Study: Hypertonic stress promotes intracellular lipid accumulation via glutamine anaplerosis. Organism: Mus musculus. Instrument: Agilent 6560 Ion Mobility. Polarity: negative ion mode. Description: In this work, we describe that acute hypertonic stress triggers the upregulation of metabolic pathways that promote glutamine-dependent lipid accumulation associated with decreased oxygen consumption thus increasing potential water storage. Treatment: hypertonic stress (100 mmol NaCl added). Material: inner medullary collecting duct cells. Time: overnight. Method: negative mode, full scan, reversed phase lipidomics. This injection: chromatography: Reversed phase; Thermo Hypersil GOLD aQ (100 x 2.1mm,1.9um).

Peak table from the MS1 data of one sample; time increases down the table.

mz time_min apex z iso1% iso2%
178.994 20.69 9.2e3 - - -
313.238 20.69 8.3e3 - - -
1244.920 20.69 8.1e3 - - -
207.005 20.69 8.1e3 - - -
317.003 20.71 1.6e4 - - -
264.991 20.71 1.4e4 - - -
439.013 20.71 1.4e4 - - -
1199.082 20.71 7.7e3 - - -
1179.078 20.71 7.7e3 - - -
251.002 20.74 1.1e4 - - -
561.028 20.76 1.7e4 - - -
309.000 20.79 2.4e4 - - -
241.007 20.81 1.5e4 - - -
244.996 20.82 1.4e4 - - -
206.988 20.82 7.7e3 - - -
266.988 20.84 1.3e4 - - -
267.006 20.84 1.1e4 - - -
214.995 20.84 9.1e3 - - -
242.990 20.86 1.6e4 - - -
283.003 20.86 1.4e4 - - -
304.997 20.86 1.4e4 - - -
271.005 20.86 1.2e4 - - -
373.010 20.87 2.3e4 - - -
305.020 20.87 1.2e4 - - -
207.001 20.87 9.2e3 - - -
923.058 20.91 1.2e4 - - -
493.021 20.92 1.5e4 - - -
369.033 20.92 1.1e4 - - -
431.228 20.92 8.2e3 - - -
369.002 20.94 1.7e4 - - -
178.995 20.94 8.4e3 - - -
357.190 20.94 7.8e3 - - -
255.023 20.96 7.9e3 - - -
1215.082 20.96 7.6e3 - - -
347.007 20.97 1.4e4 - - -
959.061 20.97 1.1e4 - - -
257.139 20.97 9.6e3 - - -
243.123 20.97 8.1e3 - - -
260.998 20.99 1.1e4 - - -
337.008 21.01 1.3e4 - - -
